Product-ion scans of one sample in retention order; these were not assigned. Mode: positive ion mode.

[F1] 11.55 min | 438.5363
115.088 46
154.127 42
183.099 100
186.232 42
214.267 68
215.887 57
236.178 42
239.160 54
301.220 63
301.293 42
336.228 49
354.976 51
371.161 87
372.174 44
389.171 42

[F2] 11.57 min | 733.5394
158.965 22
207.102 40
226.952 43
233.081 27
235.095 36
239.088 20
261.075 23
279.086 56
362.926 51
430.916 92
498.898 36
561.338 41
562.339 20
566.889 22
618.405 23
621.365 33
622.346 19
673.466 46
674.467 27
675.470 25
730.524 100
731.522 27

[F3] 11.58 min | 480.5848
138.067 67
181.089 58
183.102 80
218.917 61
222.167 65
223.852 64
224.111 61
226.252 65
226.983 64
228.273 59
237.142 67
270.150 64
286.321 85
321.178 64
365.228 67
377.372 62
398.095 82
438.461 100
441.297 80
476.671 62
477.486 73
478.789 61

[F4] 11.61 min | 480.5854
138.088 100
158.966 68
181.081 81
183.097 71
216.925 66
222.161 73
223.124 81
242.925 69
249.186 85
254.284 69
282.178 76
284.298 92
298.979 75
337.184 66
344.135 66
365.188 85
396.077 66
399.323 68
411.235 86
441.299 76
464.503 71
478.508 78

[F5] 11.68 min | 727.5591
113.065 6
158.983 6
213.190 7
217.940 6
226.952 14
232.131 6
276.158 6
294.135 9
307.113 8
362.925 8
409.156 7
430.913 7
454.332 6
456.825 9
580.347 6
660.508 6
685.431 100
686.442 37
687.460 8
723.462 8
724.522 7
725.472 7

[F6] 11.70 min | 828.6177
158.961 100
216.927 32
226.952 93
247.164 33
273.158 36
295.123 44
349.245 35
354.987 38
362.925 44
374.167 34
388.284 32
420.881 33
445.340 38
447.905 50
459.351 38
477.310 32
494.958 34
500.903 32
692.833 48
693.500 33
768.544 54
825.835 55

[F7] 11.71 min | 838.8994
145.125 6
158.965 20
175.082 6
217.103 13
226.953 100
226.992 6
271.165 6
294.938 9
362.927 15
369.253 5
430.920 37
488.882 5
498.897 15
533.681 6
566.892 42
567.906 8
583.247 15
634.880 23
649.500 6
702.863 18
704.853 6
770.846 17

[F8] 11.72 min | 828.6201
174.937 33
226.954 65
237.121 41
255.148 33
295.118 60
332.147 56
334.168 42
355.145 33
362.929 42
374.167 43
478.333 46
489.819 37
519.382 35
634.888 35
658.407 49
659.442 33
665.443 40
705.018 33
716.420 45
768.530 62
770.558 100
826.595 69

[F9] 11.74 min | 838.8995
158.965 27
173.142 11
217.112 17
226.953 100
228.196 9
293.177 10
294.939 10
301.218 11
319.228 9
362.924 26
430.916 27
498.302 11
498.905 27
566.889 69
568.898 12
583.258 10
623.380 9
634.878 21
702.869 59
770.848 25
829.041 9
835.557 15

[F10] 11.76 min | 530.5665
49.071 8
155.068 11
158.964 8
164.117 13
181.085 38
183.100 100
184.106 9
197.081 12
199.057 12
211.136 8
226.953 61
249.147 11
253.142 23
255.159 12
311.186 20
313.201 22
314.201 9
362.929 9
370.251 9
413.257 15
415.265 23
528.544 10

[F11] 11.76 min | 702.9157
158.966 47
176.995 9
207.073 7
226.953 100
291.112 8
294.945 13
358.165 9
362.925 31
363.924 14
395.293 8
410.364 8
430.914 70
432.920 7
494.566 9
498.898 9
566.888 25
634.877 12
669.971 8
698.992 13
699.493 13
700.749 9
701.392 12

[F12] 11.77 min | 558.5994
123.044 66
158.967 64
184.893 63
209.117 64
255.147 57
279.162 59
293.203 61
335.250 59
348.230 66
352.897 57
354.893 100
362.281 87
377.715 57
420.882 66
424.178 77
492.923 63
493.515 61
509.331 64
509.551 59
524.390 74
555.310 64
556.337 70

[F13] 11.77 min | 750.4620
131.049 7
161.099 8
205.092 10
226.952 22
233.081 9
251.092 31
341.211 9
523.251 8
576.359 9
635.381 10
653.307 9
687.477 10
688.479 11
709.381 100
709.471 8
710.383 39
711.380 37
712.381 27
746.847 28
747.503 54
747.847 29
748.505 36

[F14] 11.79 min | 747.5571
205.084 16
226.956 17
233.083 18
251.092 72
252.097 16
269.105 24
318.173 11
362.929 14
430.912 12
463.228 27
467.535 14
575.355 44
576.369 10
635.377 14
687.479 18
689.531 12
709.379 100
710.381 43
711.379 29
744.536 24
744.838 13
745.540 21

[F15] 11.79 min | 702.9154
146.121 8
147.126 7
158.967 30
163.114 7
168.060 8
181.087 7
191.074 7
226.953 73
227.959 11
264.253 7
357.178 7
362.929 12
430.914 100
431.929 10
494.571 7
495.572 8
498.902 36
566.890 18
698.990 11
699.485 14
700.610 9
701.394 10

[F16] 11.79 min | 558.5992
158.973 63
178.026 58
181.082 54
216.925 87
226.952 51
239.109 54
279.153 100
280.173 70
296.198 52
327.344 57
352.893 73
354.888 52
372.286 59
391.225 55
419.201 64
430.351 67
448.413 52
465.519 57
469.378 53
513.365 66
516.215 66
555.337 67

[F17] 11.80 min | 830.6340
158.965 27
165.092 21
226.954 61
294.933 29
295.120 30
302.185 23
307.167 25
334.165 51
352.173 27
420.882 30
466.536 28
538.396 25
566.886 32
598.421 27
606.324 27
658.427 30
660.466 28
718.442 23
768.533 25
770.553 41
771.551 22
828.551 100

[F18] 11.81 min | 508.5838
179.062 31
183.096 24
207.108 25
242.290 23
256.264 100
257.266 25
273.147 30
284.293 88
293.728 24
320.230 22
326.355 22
333.254 30
353.223 22
371.175 26
400.823 23
414.789 23
439.149 52
441.297 24
475.303 23
482.990 22
505.544 27
506.567 52

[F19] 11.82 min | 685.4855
158.963 74
183.121 41
194.123 31
207.065 37
207.099 32
226.952 66
257.020 32
321.192 37
362.924 32
372.375 35
416.331 39
417.041 36
417.232 34
420.882 31
472.912 36
527.447 31
538.351 31
650.914 32
670.043 46
672.915 31
680.570 32
683.426 100

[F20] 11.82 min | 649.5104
149.061 10
158.977 8
195.071 16
213.081 12
224.063 8
226.951 20
235.133 16
362.925 17
364.253 8
378.905 10
393.227 9
423.197 8
477.322 18
535.329 18
536.330 15
537.338 11
538.344 11
589.442 11
609.512 9
620.426 8
646.495 13
647.448 100

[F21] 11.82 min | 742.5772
200.966 50
205.089 40
226.954 51
233.080 31
251.093 100
269.103 43
293.135 23
371.169 39
381.192 25
460.269 43
463.228 30
518.278 25
572.392 57
573.399 31
575.346 35
630.390 65
632.407 25
635.379 62
684.485 25
684.530 28
687.483 42
740.786 29

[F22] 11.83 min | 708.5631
226.954 12
239.183 10
304.231 10
371.166 13
384.243 9
404.968 9
437.176 9
439.202 35
440.210 8
495.266 100
495.316 16
496.275 29
550.382 9
551.327 69
552.330 23
553.322 19
607.388 26
608.384 11
663.452 50
664.455 32
705.468 14
706.476 10

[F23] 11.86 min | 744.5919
159.084 19
205.088 19
223.098 18
226.955 23
233.082 35
234.148 17
244.138 14
251.093 100
269.105 38
290.145 20
308.153 17
504.319 15
515.339 17
575.354 24
627.459 22
635.370 15
675.617 17
684.517 42
687.477 50
688.480 32
709.381 26
742.525 27

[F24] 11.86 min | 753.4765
158.962 5
180.079 5
226.949 8
252.097 5
321.164 4
379.928 6
430.919 9
439.167 6
446.890 5
662.437 5
685.433 100
686.440 28
687.443 10
688.459 5
709.378 51
710.384 16
711.382 22
712.383 16
713.381 10
749.509 9
750.549 6
751.560 7

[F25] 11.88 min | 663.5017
158.989 16
226.987 40
252.914 12
294.986 11
327.125 12
327.148 12
362.984 16
383.199 40
388.909 9
439.273 71
440.275 21
495.342 100
496.351 53
497.359 15
551.412 32
552.412 10
607.488 59
608.486 16
609.508 9
660.709 32
661.553 22
661.713 14

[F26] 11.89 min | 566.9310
90.994 10
157.013 10
158.991 56
159.021 9
160.991 10
207.991 9
226.987 100
232.110 8
279.199 12
294.986 45
298.008 9
307.240 9
362.984 93
364.325 9
397.256 9
430.982 37
431.985 9
439.211 9
498.973 12
499.031 9
530.618 9
537.313 10

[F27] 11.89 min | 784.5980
107.090 5
118.141 17
122.117 100
123.113 31
124.109 15
125.109 5
125.126 10
126.144 5
136.064 5
146.146 5
158.990 5
226.985 17
227.997 5
495.340 7
497.370 6
551.415 9
651.970 6
663.567 9
685.541 28
686.545 14
687.546 16
780.648 5

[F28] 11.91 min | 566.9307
153.970 8
158.992 22
226.989 83
229.128 9
250.237 7
259.067 9
266.327 9
285.283 8
291.232 7
294.987 21
316.262 8
348.340 7
362.300 8
362.984 100
363.986 7
365.005 8
430.979 34
495.420 8
520.274 9
564.631 10
564.688 12
564.734 10

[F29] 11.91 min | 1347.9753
158.991 2
197.118 3
226.990 5
295.017 3
362.986 4
430.983 4
473.488 2
566.978 3
584.087 2
607.011 2
607.492 2
684.696 2
685.543 100
685.714 2
686.546 33
686.707 2
687.553 14
688.555 4
704.549 3
732.364 2
1111.013 2
1321.342 2

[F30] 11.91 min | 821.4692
157.109 6
158.987 6
160.104 6
160.994 6
161.136 12
163.149 9
164.168 6
177.118 6
217.012 5
221.073 6
222.116 6
226.986 17
337.273 5
351.198 6
362.980 8
488.416 6
533.272 6
536.664 6
566.976 8
685.540 100
686.546 42
687.546 21

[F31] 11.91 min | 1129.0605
135.022 46
216.953 44
226.993 90
371.413 45
402.002 46
461.463 43
463.446 42
464.473 44
465.335 42
466.984 43
467.519 46
468.479 53
498.989 47
566.981 78
634.991 81
676.887 42
685.543 100
838.984 52
842.971 48
974.938 42
1064.992 51
1073.072 50

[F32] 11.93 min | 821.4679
90.983 6
144.087 6
156.143 7
157.097 5
161.110 5
189.092 5
226.955 7
243.975 5
262.121 6
336.853 6
362.927 8
430.921 8
478.007 6
488.341 8
488.843 7
566.888 5
683.686 5
685.436 100
686.443 43
687.448 8
688.444 6
719.863 5

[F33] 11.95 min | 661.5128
130.847 7
151.079 9
225.077 19
226.957 9
319.190 8
335.223 8
362.929 13
377.197 12
383.138 17
437.218 34
439.204 26
495.270 34
496.269 18
499.396 8
549.340 43
550.346 11
551.336 15
551.389 11
607.390 29
608.398 16
659.490 7
659.610 100

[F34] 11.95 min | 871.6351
208.135 12
215.131 10
226.955 100
227.960 11
260.128 13
306.897 12
362.931 24
430.920 45
498.902 13
533.260 26
566.890 14
593.281 57
594.283 25
595.273 18
612.392 10
685.434 12
702.859 22
732.646 23
733.644 12
735.158 14
868.562 12
869.663 11

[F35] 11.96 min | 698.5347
158.964 24
226.954 100
267.141 10
293.208 13
294.938 25
311.298 10
355.198 12
362.928 53
369.197 12
381.229 11
386.859 11
389.254 12
430.915 41
437.366 10
498.907 13
503.419 10
504.836 12
540.262 10
566.890 49
664.464 10
695.999 11
696.644 18

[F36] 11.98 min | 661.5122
151.079 6
179.076 5
179.096 4
180.075 5
225.077 13
226.085 4
226.955 7
362.928 6
377.196 6
437.218 7
438.230 7
439.214 5
489.324 4
495.268 11
524.826 4
549.342 31
550.352 7
552.348 4
607.392 7
608.395 5
659.477 5
659.608 100

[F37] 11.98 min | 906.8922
158.966 6
184.170 6
221.046 6
226.952 100
241.185 7
284.313 6
362.928 18
430.917 15
434.919 5
456.921 6
565.307 5
566.891 8
567.890 9
574.211 5
605.924 5
625.281 6
634.878 21
647.440 5
685.435 7
702.862 30
770.860 11
771.856 5

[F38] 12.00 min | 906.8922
158.967 23
226.955 100
227.953 17
283.263 22
294.939 26
362.928 44
410.245 13
430.917 29
431.246 11
498.908 23
566.893 31
634.873 40
662.486 11
702.866 26
770.851 27
772.911 11
838.842 13
839.519 14
840.494 12
842.570 13
843.576 16
904.647 12

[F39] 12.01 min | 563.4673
114.038 13
136.088 13
158.966 46
193.124 12
209.115 15
226.954 100
265.140 32
279.154 12
294.942 21
353.228 12
362.929 70
376.293 17
403.346 13
430.916 39
447.313 25
466.539 16
478.534 13
560.392 14
560.522 40
561.347 12
561.415 28
561.521 40

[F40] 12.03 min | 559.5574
164.048 64
193.090 52
220.941 51
237.185 50
245.063 49
251.128 50
251.162 67
265.139 81
271.279 50
279.163 52
284.342 67
347.259 50
348.229 53
352.901 100
356.946 55
363.255 68
365.405 50
433.300 55
448.313 51
449.295 57
461.331 52
524.367 50

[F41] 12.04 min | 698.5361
158.963 29
169.086 9
179.082 11
183.098 9
226.953 100
227.949 15
237.114 9
279.125 8
294.935 16
311.290 9
362.925 26
421.213 9
421.793 8
430.913 53
431.926 9
477.205 10
496.694 9
498.912 15
566.891 26
678.636 10
696.439 17
696.583 8

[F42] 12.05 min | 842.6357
158.967 43
226.952 100
282.148 21
300.161 19
318.171 28
346.167 30
347.166 16
362.928 32
430.915 27
498.899 18
566.892 27
567.890 17
634.876 21
670.423 25
702.872 20
703.873 18
706.666 19
723.552 19
782.545 64
783.556 20
839.568 16
840.651 18

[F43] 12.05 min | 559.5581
108.952 39
123.043 41
141.012 45
158.963 100
209.121 49
218.916 38
226.954 37
236.131 45
271.200 39
278.204 38
279.151 51
280.163 48
334.206 61
343.758 41
354.895 47
357.144 41
362.246 65
433.290 54
434.293 44
532.658 37
555.852 41
557.520 47

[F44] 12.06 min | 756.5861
131.142 23
158.966 35
160.971 23
209.122 29
226.950 31
227.021 26
257.083 25
274.140 36
303.128 25
320.144 28
350.203 22
380.849 25
392.177 22
421.265 22
457.011 23
685.442 100
686.425 51
696.522 26
697.515 36
711.374 67
712.384 50
754.051 33

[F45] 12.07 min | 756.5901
165.054 36
177.093 35
226.954 52
274.148 33
302.141 45
317.185 34
320.149 74
320.176 47
372.225 33
389.366 38
472.275 70
473.267 43
584.386 83
624.850 40
644.410 68
645.416 37
685.434 66
686.427 40
696.516 53
711.381 100
712.383 52
752.563 42

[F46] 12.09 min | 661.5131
161.061 5
179.072 10
197.083 6
207.067 16
208.068 5
225.077 53
226.082 12
377.195 9
434.254 7
489.320 20
490.324 7
546.382 9
547.373 7
549.341 19
550.341 5
601.444 15
602.448 7
603.459 5
658.501 46
658.588 5
659.506 18
659.606 100

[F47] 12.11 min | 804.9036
146.119 100
147.091 6
158.964 12
184.110 7
196.222 6
200.112 6
226.954 37
227.961 7
264.128 6
294.942 10
343.151 6
347.221 6
430.915 21
474.306 6
480.912 7
498.904 25
535.396 6
566.901 12
634.870 8
733.645 7
734.650 8
763.580 6

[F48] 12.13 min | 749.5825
205.093 12
226.950 19
233.085 15
251.091 22
289.139 12
324.141 12
362.927 18
430.912 12
554.402 14
593.355 12
666.523 13
685.443 14
688.495 13
709.379 100
710.378 58
711.383 49
712.382 36
746.552 13
746.845 71
747.502 74
747.582 12
747.848 55

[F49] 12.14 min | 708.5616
174.035 19
221.089 22
226.953 58
236.147 26
301.217 19
371.167 29
439.205 25
440.220 22
466.534 24
467.538 25
495.269 72
496.270 32
551.327 100
607.387 28
663.455 83
664.459 54
665.461 38
668.880 21
705.511 20
706.479 34
706.529 19
706.629 70

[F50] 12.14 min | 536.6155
136.015 12
137.058 21
181.084 17
207.101 12
223.125 12
226.258 12
235.133 23
236.139 21
249.147 34
281.297 15
282.281 23
284.297 15
305.061 12
319.224 100
320.231 17
379.246 28
396.351 12
437.322 13
479.548 12
533.588 12
533.825 13
534.566 22

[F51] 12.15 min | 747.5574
158.966 15
174.030 9
200.955 16
206.096 10
219.076 10
226.954 24
237.154 9
251.095 20
291.142 9
311.117 11
351.221 10
352.894 10
362.942 9
689.510 10
704.382 10
709.381 100
710.380 56
711.379 38
744.533 30
745.415 13
745.546 28
745.824 12

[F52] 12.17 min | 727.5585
183.099 1
226.956 2
226.984 1
376.285 1
392.969 1
430.917 1
510.354 1
559.296 1
567.376 1
658.458 1
659.602 2
661.466 1
662.474 1
685.440 100
686.374 1
686.442 45
687.447 10
688.457 4
690.875 1
703.440 2
725.593 2
727.569 3

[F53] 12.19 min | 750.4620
174.944 9
226.953 15
430.930 10
463.237 10
666.539 10
681.488 9
685.442 22
686.448 12
687.484 9
688.505 10
693.359 16
696.524 10
709.379 100
710.387 53
711.383 37
712.384 24
746.844 28
747.496 19
747.851 34
748.504 23
748.542 8
748.855 19

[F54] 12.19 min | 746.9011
44.947 10
216.927 10
226.953 22
226.978 12
227.956 10
243.184 10
243.944 10
375.204 11
391.295 10
420.178 11
464.291 11
494.578 18
688.505 14
700.605 10
702.863 13
708.959 11
709.383 100
710.389 37
711.373 24
743.524 16
744.538 16
744.836 14

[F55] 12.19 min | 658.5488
99.085 33
165.055 35
185.894 30
197.083 55
207.067 59
225.079 100
226.955 50
262.192 34
377.199 55
434.258 44
467.343 32
468.339 39
488.558 33
489.322 98
490.327 58
498.916 58
546.379 52
549.337 92
595.358 31
601.446 96
602.451 58
656.491 74

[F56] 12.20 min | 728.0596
197.091 1
211.059 1
226.955 3
294.949 1
305.101 1
307.127 1
323.180 1
366.175 1
451.265 1
542.929 1
660.615 2
661.468 3
668.287 1
684.902 1
685.440 100
685.671 1
686.442 58
687.445 10
688.451 4
698.495 1
704.443 1
725.660 2

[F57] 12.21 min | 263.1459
160.977 7
162.087 11
186.086 7
190.979 6
208.138 9
219.853 7
221.167 6
239.840 5
252.870 5
261.027 6
261.078 9
261.134 100

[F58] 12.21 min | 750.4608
157.136 7
177.097 7
200.958 7
237.118 7
251.095 9
383.217 7
685.441 28
688.474 8
693.358 11
694.344 12
695.348 12
709.383 100
710.385 40
711.386 42
712.389 14
713.394 8
746.849 37
746.973 9
747.507 15
747.857 16
748.527 17
748.858 11

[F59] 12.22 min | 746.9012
200.950 15
242.938 9
244.137 10
251.092 15
348.213 9
349.205 9
350.209 9
362.932 9
378.902 9
430.917 14
494.568 17
516.345 10
549.313 10
566.907 9
685.430 14
709.381 100
710.388 33
711.390 20
743.801 12
744.070 10
744.539 21
744.838 12

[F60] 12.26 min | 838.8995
158.969 11
226.952 100
294.937 6
300.163 9
346.164 6
362.929 28
428.160 5
430.914 31
435.299 5
498.903 13
499.900 7
500.908 6
566.890 39
567.906 8
634.881 14
699.639 5
702.868 26
706.630 36
707.641 8
770.857 8
796.831 6
834.603 9

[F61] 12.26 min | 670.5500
158.967 29
226.955 62
227.952 17
268.036 20
284.265 18
311.841 22
312.298 19
334.127 22
362.925 34
391.289 17
428.240 20
429.247 19
430.917 23
446.259 29
447.258 34
498.902 21
536.576 21
558.377 100
558.504 18
559.385 37
566.887 20
668.637 27

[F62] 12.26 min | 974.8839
158.966 46
226.953 100
227.955 15
239.089 11
294.941 21
316.228 11
340.040 12
362.928 77
430.914 40
466.536 57
467.539 30
547.271 15
566.888 15
634.879 11
639.464 12
702.859 35
703.861 12
770.849 22
771.865 12
838.846 27
839.846 16
906.882 11

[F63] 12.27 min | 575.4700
158.974 14
207.098 13
208.105 12
254.031 14
284.295 20
333.165 13
351.178 39
352.183 21
352.301 17
365.234 16
372.173 13
389.179 15
424.237 14
463.305 100
464.309 55
492.549 23
509.149 13
537.439 16
572.511 17
572.584 14
573.395 38
573.541 13

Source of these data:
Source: Cyanobacteria
Instrument: maXis
Preparation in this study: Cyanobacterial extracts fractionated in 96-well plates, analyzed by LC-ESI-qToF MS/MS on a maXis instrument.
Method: LC-ESI-qToF MS/MS, maXis
Data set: Cyanobacteria
Accession: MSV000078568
